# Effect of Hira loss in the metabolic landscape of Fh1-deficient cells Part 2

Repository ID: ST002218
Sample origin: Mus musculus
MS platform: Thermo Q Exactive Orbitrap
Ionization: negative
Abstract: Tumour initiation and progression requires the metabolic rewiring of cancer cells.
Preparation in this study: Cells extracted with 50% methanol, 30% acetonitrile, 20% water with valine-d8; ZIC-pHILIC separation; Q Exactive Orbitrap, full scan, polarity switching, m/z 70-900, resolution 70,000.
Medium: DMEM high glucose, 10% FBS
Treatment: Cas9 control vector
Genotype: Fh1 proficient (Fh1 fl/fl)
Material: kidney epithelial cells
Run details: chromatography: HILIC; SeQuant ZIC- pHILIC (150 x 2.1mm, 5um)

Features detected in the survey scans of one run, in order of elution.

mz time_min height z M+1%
90.028 12.47 9.3e4 - -
601.989 12.49 1.8e5 - -
213.186 12.49 1.5e5 - -
222.122 12.49 1.5e5 - -
124.122 12.49 1.2e5 - -
155.071 12.49 1.1e5 - -
610.800 12.51 1.0e6 - -
84.009 12.51 8.4e5 - -
534.805 12.51 1.8e5 - -
804.789 12.51 1.6e5 - -
145.123 12.51 1.5e5 - -
510.860 12.53 7.5e5 - -
489.994 12.53 1.2e5 - -
281.249 12.53 1.1e5 - -
145.062 12.53 1.1e5 - -
169.066 12.53 1.0e5 - -
119.071 12.55 1.1e5 - -
314.906 12.57 1.1e6 - -
98.967 12.57 3.3e5 - -
149.097 12.57 1.5e5 - -
552.954 12.57 1.0e5 - -
131.071 12.57 9.5e4 - -
189.052 12.59 1.1e6 1 11
608.837 12.59 4.5e5 - -
454.977 12.59 2.8e5 - -
119.035 12.59 1.4e5 - -
358.003 12.59 1.0e5 - -
410.564 12.59 9.7e4 - -
303.013 12.59 8.6e4 - -
73.029 12.62 8.0e5 - -
364.945 12.62 3.7e5 - -
152.986 12.62 3.1e5 - -
504.012 12.62 2.6e5 - -
532.842 12.62 1.7e5 - -
150.980 12.62 1.4e5 - -
728.796 12.62 1.2e5 - -
434.864 12.62 1.0e5 - -
624.802 12.62 1.0e5 - -
382.551 12.62 9.3e4 - -
183.103 12.62 8.5e4 - -
484.987 12.64 1.7e5 - -
630.819 12.64 1.2e5 - -
149.044 12.64 8.7e4 - -
172.025 12.64 8.3e4 - -
338.989 12.66 7.0e5 - -
387.010 12.66 6.8e5 1 10
535.038 12.66 5.3e5 1 18
266.958 12.66 2.0e5 - -
214.071 12.66 1.3e5 - -
436.966 12.66 1.1e5 - -
96.996 12.66 8.8e4 - -
432.857 12.66 8.5e4 - -
241.012 12.68 6.6e5 1 10
102.064 12.68 5.2e5 - -
103.999 12.68 4.0e5 - -
439.097 12.68 1.3e5 - -
143.035 12.68 1.0e5 - -
123.902 12.72 1.3e5 - -
663.026 12.74 1.1e6 1 16
761.003 12.74 4.4e5 1 18
685.008 12.74 4.0e5 1 21
289.116 12.74 3.2e5 - -
96.966 12.74 2.7e5 - -
282.522 12.74 2.1e5 - -
858.981 12.74 1.4e5 - -
127.040 12.74 1.1e5 - -
141.265 12.74 1.0e5 - -
387.092 12.74 9.5e4 - -
480.982 12.76 1.1e6 1 12
782.985 12.76 4.3e5 1 17
176.927 12.76 1.6e5 - -
168.050 12.76 9.5e4 - -
97.041 12.76 8.8e4 - -
880.960 12.76 8.2e4 - -
587.031 12.78 1.9e5 - -
82.030 12.78 1.0e5 - -
259.013 12.78 8.2e4 - -
165.019 12.80 3.7e5 - -
477.933 12.80 1.4e5 - -
199.098 12.80 8.6e4 - -
94.981 12.83 9.2e5 - -
281.979 12.83 6.5e5 - -
80.965 12.83 3.1e5 - -
379.956 12.83 2.9e5 - -
130.095 12.83 1.3e5 - -
499.916 12.83 1.1e5 - -
401.938 12.83 9.7e4 - -
156.067 12.85 1.2e5 - -
104.035 12.85 1.1e5 - -
370.990 12.85 9.6e4 - -
132.030 12.87 8.1e5 - -
107.050 12.87 1.5e5 - -
164.072 12.87 1.4e5 - -
222.122 12.87 1.1e5 - -
200.174 12.87 9.5e4 - -
87.009 12.89 5.5e5 - -
273.013 12.89 2.5e5 - -
523.058 12.89 2.4e5 1 21
821.897 12.89 2.2e5 - -
239.060 12.89 1.7e5 - -
799.921 12.89 1.4e5 - -
263.475 12.91 1.1e6 2 23
170.997 12.91 1.0e6 1 6
500.973 12.91 7.0e5 1 12
536.069 12.91 3.4e5 1 22
362.051 12.91 2.5e5 - -
252.491 12.91 1.8e5 - -
565.962 12.91 1.5e5 - -
626.935 12.91 1.4e5 - -
219.186 12.91 1.2e5 - -
543.936 12.91 1.1e5 - -
268.997 12.91 1.0e5 - -
690.998 12.91 8.9e4 - -
701.944 12.93 6.0e5 1 15
319.044 12.93 4.1e5 - -
723.919 12.93 4.1e5 1 30
516.973 12.93 3.0e5 2 42
264.474 12.93 2.1e5 - -
545.969 12.93 2.0e5 1 28
417.021 12.93 1.8e5 - -
273.004 12.93 1.4e5 - -
126.500 12.93 1.3e5 - -
219.164 12.93 1.2e5 - -
598.949 12.93 1.0e5 - -
135.082 12.93 1.0e5 - -
587.979 12.93 9.9e4 - -
641.914 12.93 9.8e4 - -
403.556 12.93 9.7e4 - -
95.025 12.93 9.0e4 - -
191.020 12.95 9.3e5 1 9
98.025 12.95 8.0e5 - -
94.038 12.95 1.6e5 - -
272.000 12.95 1.6e5 - -
159.066 12.95 1.2e5 - -
382.551 12.95 9.5e4 - -
346.056 12.95 8.7e4 - -
139.007 12.97 1.3e5 - -
317.099 12.97 1.1e5 - -
566.462 12.97 8.4e4 - -
73.030 12.99 8.2e5 - -
766.019 12.99 3.8e5 1 19
519.052 12.99 3.4e5 - -
454.977 13.01 5.5e5 - -
356.990 13.01 4.1e5 - -
358.948 13.01 1.0e5 - -
787.999 13.01 9.4e4 - -
136.965 13.01 8.9e4 - -
574.936 13.01 8.2e4 - -
440.133 13.03 4.2e5 1 18
219.563 13.03 3.5e5 2 26
742.070 13.03 3.2e5 1 30
149.009 13.03 2.8e5 - -
248.973 13.03 1.4e5 - -
137.024 13.03 1.2e5 - -
118.999 13.03 9.2e4 - -
309.507 13.03 9.1e4 - -
840.046 13.03 8.2e4 - -
84.009 13.05 7.7e5 1 4
216.981 13.05 7.2e5 1 8
445.016 13.05 1.7e5 - -
88.049 13.05 1.1e5 - -
552.954 13.05 9.7e4 - -
627.933 13.05 8.6e4 - -
115.040 13.08 6.0e5 - -
103.999 13.08 3.2e5 - -
303.084 13.10 1.0e6 1 8
625.948 13.10 5.3e5 1 13
168.981 13.10 4.9e5 - -
370.979 13.10 3.5e5 - -
80.965 13.10 2.6e5 - -
401.049 13.10 1.8e5 - -
401.062 13.10 1.7e5 - -
349.055 13.10 1.3e5 - -
186.990 13.10 9.9e4 - -
166.975 13.10 9.3e4 - -
489.076 13.10 9.2e4 - -
139.023 13.10 9.2e4 - -
219.184 13.10 8.8e4 - -
610.800 13.18 1.0e5 - -
194.900 13.20 1.3e5 - -
404.054 13.20 8.6e4 - -
499.988 13.22 1.3e5 - -
146.046 13.22 1.3e5 - -
488.878 13.22 1.2e5 - -
89.024 13.24 1.0e6 - -
510.861 13.24 2.0e5 - -
597.966 13.24 1.0e5 - -
608.837 13.24 8.7e4 - -
197.895 13.27 3.3e5 1 13
178.884 13.27 3.2e5 - -
143.035 13.27 1.2e5 - -
338.067 13.27 1.1e5 - -
745.902 13.27 1.1e5 - -
601.989 13.27 8.3e4 - -
412.883 13.29 6.2e5 - -
284.911 13.29 5.6e5 1 14
103.999 13.29 3.3e5 - -
380.940 13.29 2.4e5 - -
134.895 13.29 1.4e5 - -
406.035 13.29 1.2e5 - -
